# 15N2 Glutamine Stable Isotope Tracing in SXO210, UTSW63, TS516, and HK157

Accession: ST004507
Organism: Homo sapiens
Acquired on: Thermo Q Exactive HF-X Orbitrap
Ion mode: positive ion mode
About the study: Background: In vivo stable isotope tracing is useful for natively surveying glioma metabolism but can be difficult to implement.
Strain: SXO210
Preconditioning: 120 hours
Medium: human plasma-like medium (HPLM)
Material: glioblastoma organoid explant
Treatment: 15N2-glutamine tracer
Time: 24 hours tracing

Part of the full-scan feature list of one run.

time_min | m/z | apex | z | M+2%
2.44 | 774.542 | 5.3e5 | - | -
2.44 | 83.332 | 3.1e5 | - | -
2.44 | 87.055 | 2.7e5 | - | -
2.46 | 374.341 | 5.9e5 | - | -
2.46 | 83.333 | 1.9e5 | - | -
2.48 | 225.192 | 8.8e5 | - | -
2.48 | 332.358 | 5.1e5 | - | -
2.50 | 330.315 | 9.4e5 | - | -
2.50 | 199.180 | 2.2e5 | - | -
2.50 | 446.119 | 2.1e5 | - | -
2.52 | 332.346 | 1.2e6 | - | -
2.52 | 332.378 | 3.3e5 | - | -
2.52 | 248.170 | 3.2e5 | - | -
2.52 | 616.461 | 2.9e5 | - | -
2.52 | 797.623 | 2.3e5 | - | -
2.52 | 149.023 | 1.9e5 | - | -
2.54 | 304.278 | 6.3e5 | - | -
2.54 | 304.323 | 5.0e5 | - | -
2.54 | 705.580 | 4.8e5 | - | -
2.54 | 484.384 | 4.0e5 | - | -
2.56 | 92.057 | 3.7e5 | - | -
2.56 | 402.179 | 3.6e5 | - | -
2.56 | 462.211 | 3.3e5 | - | -
2.56 | 426.344 | 3.1e5 | - | -
2.56 | 332.307 | 3.0e5 | - | -
2.56 | 106.086 | 2.1e5 | - | -
2.57 | 332.322 | 9.7e5 | - | -
2.57 | 304.264 | 5.1e5 | - | -
2.57 | 241.271 | 3.1e5 | - | -
2.57 | 368.352 | 3.1e5 | - | -
2.59 | 134.097 | 3.3e5 | - | -
2.59 | 440.357 | 2.8e5 | - | -
2.59 | 119.060 | 2.1e5 | - | -
2.59 | 136.062 | 2.0e5 | - | -
2.61 | 76.325 | 2.6e5 | - | -
2.61 | 84.508 | 2.0e5 | - | -
2.63 | 76.074 | 1.4e6 | - | -
2.63 | 346.310 | 1.2e6 | 1 | -
2.63 | 76.074 | 8.5e5 | - | -
2.63 | 302.908 | 5.0e5 | - | -
2.63 | 76.325 | 3.4e5 | - | -
2.63 | 577.518 | 2.5e5 | - | -
2.65 | 149.100 | 1.2e6 | - | -
2.65 | 305.702 | 4.9e5 | - | -
2.65 | 798.540 | 4.4e5 | - | -
2.65 | 305.401 | 4.4e5 | - | -
2.65 | 245.194 | 4.1e5 | - | -
2.65 | 361.204 | 4.0e5 | - | -
2.65 | 313.366 | 2.2e5 | - | -
2.67 | 304.284 | 9.1e5 | - | -
2.67 | 304.319 | 8.0e5 | - | -
2.67 | 97.040 | 3.4e5 | - | -
2.67 | 707.541 | 2.4e5 | - | -
2.69 | 304.345 | 5.7e5 | - | -
2.69 | 228.196 | 4.8e5 | - | -
2.69 | 84.044 | 2.6e5 | - | -
2.69 | 158.154 | 2.2e5 | - | -
2.71 | 225.196 | 9.9e5 | - | -
2.71 | 131.089 | 9.3e5 | - | -
2.71 | 400.378 | 3.4e5 | - | -
2.71 | 429.088 | 2.7e5 | - | -
2.71 | 77.797 | 1.8e5 | - | -
2.71 | 77.843 | 1.8e5 | - | -
2.71 | 77.854 | 1.7e5 | - | -
2.73 | 307.309 | 3.8e5 | - | -
2.73 | 445.185 | 3.6e5 | - | -
2.73 | 208.169 | 2.8e5 | - | -
2.73 | 228.123 | 2.6e5 | - | -
2.73 | 630.553 | 2.4e5 | - | -
2.74 | 304.204 | 1.3e6 | - | -
2.74 | 112.076 | 4.4e5 | - | -
2.74 | 834.526 | 2.0e5 | - | -
2.76 | 304.281 | 7.3e5 | - | -
2.76 | 212.164 | 6.4e5 | - | -
2.76 | 304.325 | 4.5e5 | - | -
2.76 | 472.399 | 3.1e5 | - | -
2.76 | 604.537 | 2.9e5 | - | -
2.76 | 214.099 | 2.6e5 | - | -
2.76 | 468.368 | 2.5e5 | - | -
2.76 | 426.345 | 2.5e5 | - | -
2.78 | 304.316 | 1.0e6 | - | -
2.78 | 274.165 | 3.2e5 | - | -
2.78 | 817.577 | 2.8e5 | - | -
2.78 | 111.055 | 2.5e5 | - | -
2.78 | 76.039 | 2.4e5 | - | -
2.78 | 123.080 | 2.4e5 | - | -
2.78 | 231.143 | 2.4e5 | - | -
2.78 | 748.583 | 2.0e5 | - | -
2.80 | 214.090 | 8.7e5 | - | -
2.80 | 123.058 | 4.0e5 | - | -
2.80 | 777.561 | 3.2e5 | - | -
2.80 | 458.347 | 2.8e5 | - | -
2.80 | 781.592 | 1.7e5 | - | -
2.80 | 89.071 | 1.6e5 | - | -
2.82 | 774.541 | 2.9e5 | - | -
2.82 | 226.619 | 2.0e5 | - | -
2.82 | 728.558 | 1.9e5 | - | -
2.82 | 295.103 | 1.9e5 | - | -
2.82 | 815.696 | 1.9e5 | - | -
2.82 | 213.094 | 1.8e5 | - | -
2.84 | 86.060 | 3.8e5 | - | -
2.84 | 227.187 | 2.6e5 | - | -
2.84 | 301.329 | 2.0e5 | - | -
2.86 | 285.334 | 6.2e5 | - | -
2.86 | 303.288 | 4.9e5 | - | -
2.86 | 101.071 | 4.2e5 | - | -
2.86 | 253.191 | 3.5e5 | - | -
2.86 | 160.043 | 3.0e5 | - | -
2.86 | 326.378 | 2.7e5 | - | -
2.86 | 396.332 | 2.1e5 | - | -
2.86 | 83.082 | 2.1e5 | - | -
2.86 | 83.061 | 2.0e5 | - | -
2.86 | 184.170 | 1.8e5 | - | -
2.86 | 176.128 | 1.4e5 | - | -
2.88 | 230.175 | 3.1e5 | - | -
2.88 | 90.055 | 2.4e5 | - | -
2.90 | 305.314 | 4.9e5 | - | -
2.90 | 376.357 | 3.5e5 | - | -
2.90 | 352.305 | 1.2e5 | - | -
2.92 | 298.347 | 1.8e5 | - | -
2.92 | 706.594 | 1.6e5 | - | -
2.92 | 385.153 | 1.5e5 | - | -
2.92 | 341.305 | 1.5e5 | - | -
2.93 | 430.389 | 8.2e5 | 1 | -
2.93 | 372.347 | 3.6e5 | - | -
2.93 | 744.554 | 3.5e5 | - | -
2.93 | 74.060 | 3.4e5 | - | -
2.93 | 207.017 | 3.0e5 | - | -
2.93 | 198.594 | 2.4e5 | - | -
2.93 | 298.096 | 2.2e5 | - | -
2.93 | 725.530 | 1.8e5 | - | -
2.93 | 82.053 | 1.4e5 | - | -
2.93 | 702.542 | 1.3e5 | - | -
2.95 | 243.099 | 5.7e5 | - | -
2.95 | 227.130 | 5.4e5 | - | -
2.95 | 440.313 | 3.1e5 | - | -
2.95 | 155.154 | 2.8e5 | - | -
2.95 | 572.437 | 2.7e5 | - | -
2.95 | 244.263 | 2.5e5 | - | -
2.95 | 768.590 | 2.3e5 | - | -
2.95 | 502.373 | 2.0e5 | - | -
2.95 | 194.117 | 1.4e5 | - | -
2.95 | 271.679 | 1.3e5 | - | -
2.95 | 300.201 | 1.1e5 | - | -
2.97 | 165.113 | 4.6e5 | - | -
2.97 | 377.229 | 2.3e5 | - | -
2.99 | 256.299 | 5.1e5 | - | -
2.99 | 227.118 | 4.9e5 | - | -
2.99 | 304.402 | 4.8e5 | - | -
2.99 | 305.292 | 2.7e5 | - | -
2.99 | 616.462 | 2.5e5 | - | -
2.99 | 172.116 | 2.3e5 | - | -
2.99 | 546.399 | 1.6e5 | - | -
2.99 | 276.269 | 1.6e5 | - | -
2.99 | 246.206 | 1.3e5 | - | -
2.99 | 350.333 | 1.0e5 | - | -
3.01 | 167.092 | 7.4e5 | - | -
3.01 | 318.279 | 4.2e5 | - | -
3.01 | 96.922 | 3.3e5 | - | -
3.01 | 74.097 | 2.8e5 | - | -
3.01 | 354.284 | 2.4e5 | - | -
3.01 | 310.201 | 2.0e5 | - | -
3.01 | 81.988 | 2.0e5 | - | -
3.01 | 466.352 | 1.4e5 | - | -
3.01 | 446.119 | 1.4e5 | - | -
3.01 | 332.446 | 1.0e5 | - | -
3.03 | 212.604 | 3.7e5 | - | -
3.03 | 122.096 | 3.4e5 | - | -
3.03 | 387.293 | 2.5e5 | - | -
3.03 | 116.107 | 2.3e5 | - | -
3.03 | 470.368 | 1.6e5 | - | -
3.03 | 607.556 | 1.3e5 | - | -
3.03 | 290.268 | 1.2e5 | - | -
3.05 | 300.326 | 7.6e5 | - | -
3.05 | 309.104 | 2.4e5 | - | -
3.05 | 747.608 | 2.4e5 | - | -
3.05 | 828.514 | 1.8e5 | - | -
3.05 | 508.376 | 1.5e5 | - | -
3.05 | 514.394 | 1.3e5 | - | -
3.05 | 780.553 | 1.0e5 | - | -
3.07 | 227.115 | 2.7e5 | - | -
3.07 | 119.126 | 2.1e5 | - | -
3.07 | 257.149 | 1.6e5 | - | -
3.07 | 775.545 | 1.2e5 | - | -
3.09 | 116.070 | 4.7e5 | - | -
3.09 | 226.619 | 2.4e5 | - | -
3.09 | 304.272 | 1.8e5 | - | -
3.09 | 526.430 | 1.4e5 | - | -
3.09 | 335.279 | 1.3e5 | - | -
3.09 | 660.488 | 1.1e5 | - | -
3.09 | 117.102 | 9.9e4 | - | -
3.11 | 106.086 | 1.2e6 | - | -
3.11 | 188.091 | 5.6e5 | - | -
3.11 | 271.178 | 4.3e5 | - | -
3.11 | 304.322 | 2.5e5 | - | -
3.11 | 235.622 | 2.2e5 | - | -
3.12 | 168.065 | 1.1e6 | - | -
3.12 | 150.055 | 4.9e5 | - | -
3.12 | 228.123 | 2.9e5 | - | -
3.12 | 756.553 | 1.8e5 | - | -
3.12 | 383.217 | 1.7e5 | - | -
3.12 | 730.573 | 1.3e5 | - | -
3.12 | 114.073 | 1.2e5 | - | -
3.14 | 136.062 | 2.3e5 | - | -
3.14 | 336.193 | 1.8e5 | - | -
3.14 | 518.320 | 1.3e5 | - | -
3.14 | 748.527 | 1.2e5 | - | -
3.14 | 194.117 | 9.3e4 | - | -
3.14 | 656.567 | 9.0e4 | - | -
3.14 | 419.314 | 8.6e4 | - | -
3.14 | 704.517 | 8.2e4 | - | -
3.16 | 438.378 | 1.6e5 | - | -
3.16 | 212.152 | 1.5e5 | - | -
3.16 | 432.237 | 1.3e5 | - | -
3.16 | 843.593 | 1.2e5 | - | -
3.18 | 227.117 | 6.4e5 | - | -
3.18 | 151.116 | 3.8e5 | - | -
3.18 | 402.212 | 1.4e5 | - | -
3.18 | 467.332 | 1.2e5 | - | -
3.18 | 271.166 | 1.2e5 | - | -
3.20 | 403.360 | 2.5e5 | - | -
3.20 | 212.102 | 2.4e5 | - | -
3.20 | 770.567 | 1.5e5 | - | -
3.20 | 136.022 | 1.5e5 | - | -
3.22 | 304.204 | 2.5e5 | - | -
3.22 | 541.347 | 2.4e5 | - | -
3.22 | 817.577 | 1.8e5 | - | -
3.22 | 89.079 | 1.5e5 | - | -
3.22 | 874.496 | 1.0e5 | - | -
3.24 | 304.290 | 6.9e5 | - | -
3.24 | 80.049 | 1.7e5 | - | -
3.24 | 118.065 | 1.7e5 | - | -
3.24 | 459.164 | 1.6e5 | - | -
3.24 | 98.071 | 1.5e5 | - | -
3.24 | 728.557 | 1.5e5 | - | -
3.24 | 394.353 | 1.0e5 | - | -
3.26 | 102.091 | 1.2e6 | - | -
3.26 | 78.956 | 3.9e5 | - | -
3.26 | 227.137 | 2.3e5 | - | -
3.26 | 227.631 | 2.2e5 | - | -
3.26 | 81.045 | 2.1e5 | - | -
3.26 | 396.181 | 1.9e5 | - | -
3.26 | 184.579 | 1.9e5 | - | -
3.26 | 490.285 | 1.7e5 | - | -
3.26 | 227.561 | 1.5e5 | - | -
3.26 | 382.166 | 1.2e5 | - | -
3.26 | 382.316 | 1.2e5 | - | -
3.26 | 162.112 | 1.2e5 | - | -
3.26 | 304.345 | 1.1e5 | - | -
3.26 | 365.207 | 1.0e5 | - | -
3.26 | 117.102 | 1.0e5 | - | -
3.26 | 745.556 | 1.0e5 | - | -
3.28 | 227.117 | 8.5e5 | - | -
3.28 | 402.357 | 6.2e5 | - | -
3.28 | 198.149 | 4.5e5 | - | -
3.28 | 198.079 | 3.8e5 | - | -
3.28 | 226.116 | 2.9e5 | - | -
3.28 | 288.216 | 2.8e5 | - | -
3.28 | 227.143 | 2.6e5 | - | -
3.28 | 216.159 | 2.2e5 | - | -
3.28 | 248.138 | 2.1e5 | - | -
3.28 | 144.102 | 2.0e5 | - | -
3.28 | 341.305 | 1.7e5 | - | -
3.28 | 544.339 | 1.4e5 | - | -
3.28 | 169.133 | 1.2e5 | - | -
3.28 | 453.417 | 1.2e5 | - | -
3.28 | 414.358 | 1.1e5 | - | -
3.30 | 227.186 | 4.7e5 | 2 | -
3.30 | 339.289 | 3.2e5 | - | -
3.30 | 228.268 | 2.8e5 | - | -
3.30 | 213.106 | 1.6e5 | - | -
3.30 | 72.081 | 1.2e5 | - | -
3.30 | 702.543 | 1.2e5 | - | -
3.30 | 109.101 | 9.4e4 | - | -
3.30 | 748.586 | 9.4e4 | - | -
3.30 | 665.330 | 9.0e4 | - | -
3.31 | 463.148 | 1.6e5 | - | -
3.33 | 151.116 | 1.9e5 | - | -
3.33 | 110.071 | 1.3e5 | - | -
3.33 | 558.420 | 1.1e5 | - | -
3.33 | 860.541 | 9.0e4 | - | -
3.35 | 104.107 | 8.2e5 | - | -
3.35 | 842.588 | 1.8e5 | - | -
3.35 | 209.013 | 1.8e5 | - | -
3.35 | 143.081 | 1.6e5 | - | -
3.35 | 621.899 | 1.5e5 | - | -
3.35 | 170.081 | 9.1e4 | - | -
3.35 | 260.185 | 7.6e4 | - | -
3.37 | 360.274 | 1.4e6 | - | -
3.37 | 198.079 | 3.9e5 | - | -
3.37 | 816.573 | 3.5e5 | - | -
3.37 | 782.603 | 1.8e5 | - | -
3.37 | 104.016 | 1.6e5 | - | -
3.37 | 97.040 | 1.5e5 | - | -
3.37 | 583.324 | 1.4e5 | - | -
3.37 | 297.159 | 1.2e5 | - | -
3.37 | 300.470 | 1.2e5 | - | -
3.37 | 193.133 | 1.1e5 | - | -
3.37 | 125.107 | 1.1e5 | - | -
3.37 | 113.309 | 1.1e5 | - | -
3.37 | 332.667 | 9.5e4 | - | -
3.39 | 271.318 | 6.9e5 | - | -
3.39 | 247.637 | 4.4e5 | - | -
3.39 | 446.258 | 2.9e5 | - | -
3.39 | 251.096 | 1.5e5 | - | -
3.39 | 753.586 | 1.0e5 | - | -
3.39 | 456.249 | 1.0e5 | - | -
3.39 | 372.101 | 9.7e4 | - | -
3.39 | 257.303 | 9.6e4 | - | -
3.39 | 304.341 | 8.7e4 | - | -
3.39 | 303.287 | 7.3e4 | - | -
3.41 | 248.169 | 2.6e5 | - | -
3.41 | 304.400 | 1.7e5 | - | -
3.41 | 726.540 | 1.3e5 | - | -
3.41 | 675.542 | 9.3e4 | - | -
3.41 | 838.630 | 9.2e4 | - | -
3.41 | 200.164 | 6.8e4 | - | -
3.43 | 227.117 | 7.5e5 | - | -
3.43 | 97.076 | 2.3e5 | - | -
3.43 | 227.106 | 2.2e5 | - | -
3.43 | 226.620 | 1.8e5 | - | -
3.43 | 227.689 | 1.6e5 | - | -
3.43 | 119.085 | 1.5e5 | - | -
3.43 | 330.315 | 1.2e5 | - | -
3.43 | 126.074 | 1.1e5 | - | -
3.43 | 811.667 | 1.1e5 | - | -
3.43 | 284.222 | 8.7e4 | - | -
3.45 | 227.132 | 5.0e5 | - | -
3.45 | 228.629 | 2.2e5 | - | -
3.45 | 208.169 | 1.8e5 | - | -
3.45 | 253.191 | 1.4e5 | - | -
3.45 | 719.540 | 7.1e4 | - | -
3.47 | 250.093 | 1.3e6 | - | -
3.47 | 455.245 | 9.3e5 | - | -
3.47 | 227.130 | 8.6e5 | 2 | -
3.47 | 250.051 | 8.2e5 | - | -
3.47 | 87.044 | 3.2e5 | - | -
3.47 | 219.108 | 3.0e5 | - | -
3.47 | 355.063 | 2.8e5 | - | -
3.47 | 125.090 | 2.4e5 | - | -
3.47 | 123.079 | 1.3e5 | - | -
3.47 | 113.308 | 1.2e5 | - | -
3.47 | 112.076 | 1.2e5 | - | -
3.47 | 813.618 | 9.1e4 | - | -
3.47 | 780.552 | 8.8e4 | - | -
3.49 | 227.188 | 4.4e5 | - | -
3.49 | 272.294 | 3.6e5 | - | -
3.49 | 212.100 | 2.9e5 | - | -
3.49 | 212.101 | 2.8e5 | - | -
3.49 | 304.203 | 2.7e5 | - | -
3.49 | 207.134 | 2.3e5 | - | -
3.49 | 227.150 | 1.9e5 | - | -
3.49 | 663.452 | 1.1e5 | - | -
3.49 | 286.201 | 9.9e4 | - | -
3.49 | 231.023 | 9.6e4 | - | -
3.49 | 235.080 | 9.1e4 | - | -
3.50 | 227.061 | 4.2e5 | 2 | -
3.50 | 361.277 | 2.6e5 | - | -
3.50 | 482.405 | 1.7e5 | - | -
3.50 | 212.088 | 1.3e5 | - | -
3.50 | 80.948 | 1.3e5 | - | -
3.50 | 622.401 | 1.2e5 | - | -
3.50 | 256.263 | 1.0e5 | - | -
3.52 | 227.118 | 5.7e5 | - | -
3.52 | 82.053 | 1.4e5 | - | -
3.54 | 524.297 | 2.5e5 | - | -
3.54 | 664.327 | 2.3e5 | - | -
3.54 | 834.526 | 2.0e5 | - | -
3.54 | 227.103 | 2.0e5 | - | -
3.54 | 526.431 | 1.5e5 | - | -
3.54 | 134.071 | 1.1e5 | - | -
3.54 | 300.201 | 1.1e5 | - | -
3.54 | 779.577 | 1.0e5 | - | -
3.54 | 814.626 | 6.4e4 | - | -
3.56 | 112.896 | 2.4e5 | - | -
3.56 | 155.154 | 1.5e5 | - | -
3.56 | 212.038 | 1.4e5 | - | -
3.56 | 426.343 | 1.3e5 | - | -
3.56 | 370.166 | 9.3e4 | - | -
3.56 | 194.997 | 9.0e4 | - | -
3.56 | 344.227 | 8.9e4 | - | -
3.56 | 123.117 | 7.7e4 | - | -
3.58 | 94.930 | 2.9e5 | - | -
3.58 | 164.091 | 1.8e5 | - | -
3.58 | 155.081 | 1.4e5 | - | -
3.58 | 268.100 | 1.4e5 | - | -
3.58 | 72.044 | 1.2e5 | - | -
3.58 | 447.117 | 1.2e5 | - | -
3.58 | 453.419 | 1.0e5 | - | -
3.58 | 214.180 | 9.8e4 | - | -
3.58 | 328.211 | 8.0e4 | - | -
3.60 | 228.123 | 2.0e5 | - | -
3.60 | 95.085 | 1.6e5 | - | -
3.60 | 373.314 | 1.6e5 | - | -
3.60 | 160.097 | 1.5e5 | - | -
3.60 | 705.580 | 1.2e5 | - | -
3.60 | 332.667 | 9.7e4 | - | -
3.60 | 168.069 | 8.7e4 | - | -
3.60 | 94.065 | 8.5e4 | - | -
3.60 | 144.065 | 8.4e4 | - | -
